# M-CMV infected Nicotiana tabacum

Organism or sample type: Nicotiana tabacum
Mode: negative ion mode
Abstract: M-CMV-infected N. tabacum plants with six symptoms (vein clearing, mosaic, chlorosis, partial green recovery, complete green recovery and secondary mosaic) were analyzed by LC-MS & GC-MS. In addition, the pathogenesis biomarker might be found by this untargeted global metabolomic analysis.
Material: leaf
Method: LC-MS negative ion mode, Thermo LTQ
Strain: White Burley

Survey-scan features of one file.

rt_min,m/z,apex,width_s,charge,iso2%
1.80,237.9,5.9e2,18,-,-
1.81,192.8,3.9e3,35,-,-
1.81,258.1,3.0e3,2,-,-
1.81,317.1,2.0e3,2,-,-
1.81,279.1,9.6e2,9,-,-
1.81,361.2,8.1e2,2,-,-
1.82,504.2,3.3e3,1,1,-
1.82,473.4,1.0e3,7,-,-
1.82,236.1,8.1e2,4,-,-
1.83,287.1,1.8e3,2,-,-
1.83,221.0,1.0e3,5,-,-
1.84,429.2,2.2e3,2,1,-
1.84,250.7,1.5e3,4,-,-
1.84,296.1,1.0e3,3,-,-
1.84,314.8,6.8e2,5,-,-
1.85,387.2,9.7e2,4,-,-
1.85,313.2,9.4e2,2,-,-
1.86,336.2,6.4e2,4,-,-
1.86,420.7,6.1e2,4,-,-
1.88,295.1,1.3e3,2,-,-
1.88,509.2,7.2e2,4,-,-
1.88,275.1,5.8e2,3,-,-
1.88,433.1,3.5e3,2,1,-
1.88,285.0,1.8e3,3,-,-
1.88,311.1,1.5e3,2,1,-
1.88,232.1,1.4e3,4,-,-
1.88,302.9,1.1e3,2,-,-
1.88,304.0,9.1e2,3,-,-
1.88,446.4,6.6e2,3,-,-
1.89,345.1,3.1e3,3,1,18
1.89,329.1,1.7e3,2,-,-
1.91,279.0,1.9e3,2,-,-
1.91,399.1,1.3e3,2,-,-
1.91,342.3,1.2e3,3,-,-
1.91,385.2,1.2e3,2,-,-
1.91,333.8,1.0e3,3,-,-
1.91,555.6,1.0e3,5,-,-
1.91,398.2,9.5e2,3,-,-
1.91,539.5,6.5e2,3,-,-
1.91,256.2,3.2e3,7,-,-
1.91,230.0,2.2e3,2,-,-
1.91,240.1,2.1e3,2,-,-
1.91,342.1,2.1e3,3,-,-
1.91,231.0,1.6e3,4,-,-
1.91,384.2,1.6e3,2,-,-
1.91,229.0,1.6e3,3,-,-
1.91,244.1,1.5e3,3,-,-
1.91,315.1,1.4e3,4,-,-
1.91,218.0,1.4e3,3,-,-
1.91,343.1,1.2e3,2,-,-
1.91,289.0,1.1e3,2,-,-
1.91,234.0,1.0e3,2,-,-
1.91,556.6,9.9e2,2,1,-
1.91,365.2,9.3e2,2,-,-
1.91,217.0,9.1e2,3,-,-
1.91,554.6,8.2e2,3,-,-
1.91,553.3,7.7e2,4,-,-
1.91,341.3,7.6e2,2,-,-
1.91,289.9,7.6e2,2,-,-
1.91,359.2,7.3e2,4,-,-
1.91,316.2,6.2e2,2,-,-
1.92,307.2,3.4e3,1,1,-
1.92,355.1,1.9e3,3,1,-
1.92,265.1,1.4e3,2,-,-
1.92,242.1,1.1e3,9,-,-
1.92,487.4,7.0e2,5,-,-
1.92,352.2,6.2e2,3,-,-
1.92,441.3,5.9e2,8,-,-
1.92,382.3,5.8e2,1,-,-
1.93,233.0,1.9e3,3,-,-
1.93,250.3,1.5e3,10,-,-
1.93,373.2,1.1e3,4,-,-
1.94,270.1,2.8e3,2,1,-
1.94,178.3,2.0e3,4,-,-
1.94,235.1,1.6e3,2,-,-
1.94,333.0,1.5e3,3,-,-
1.94,247.1,1.3e3,2,-,-
1.94,329.0,9.9e2,3,-,-
1.95,236.2,2.8e3,2,-,-
1.95,248.0,2.5e3,2,-,-
1.95,369.2,2.1e3,2,1,-
1.95,225.8,1.8e3,3,-,-
1.95,351.1,1.7e3,2,-,-
1.95,281.4,1.6e3,3,-,-
1.95,210.0,1.5e3,2,-,-
1.95,224.0,8.7e2,6,-,-
1.95,473.4,7.5e2,2,-,-
1.95,451.2,7.0e2,5,-,-
1.95,296.2,7.0e2,2,-,-
1.95,516.4,6.7e2,3,-,-
1.95,428.4,6.5e2,1,-,-
1.95,237.9,6.5e2,3,-,-
1.95,719.2,6.3e2,3,-,-
1.95,533.4,5.9e2,3,-,-
1.95,222.0,3.0e3,3,-,-
1.95,397.3,1.4e3,3,-,-
1.95,325.9,1.1e3,3,-,-
1.95,387.3,8.3e2,2,-,-
1.95,226.2,6.6e2,5,-,-
1.95,552.3,6.6e2,5,-,-
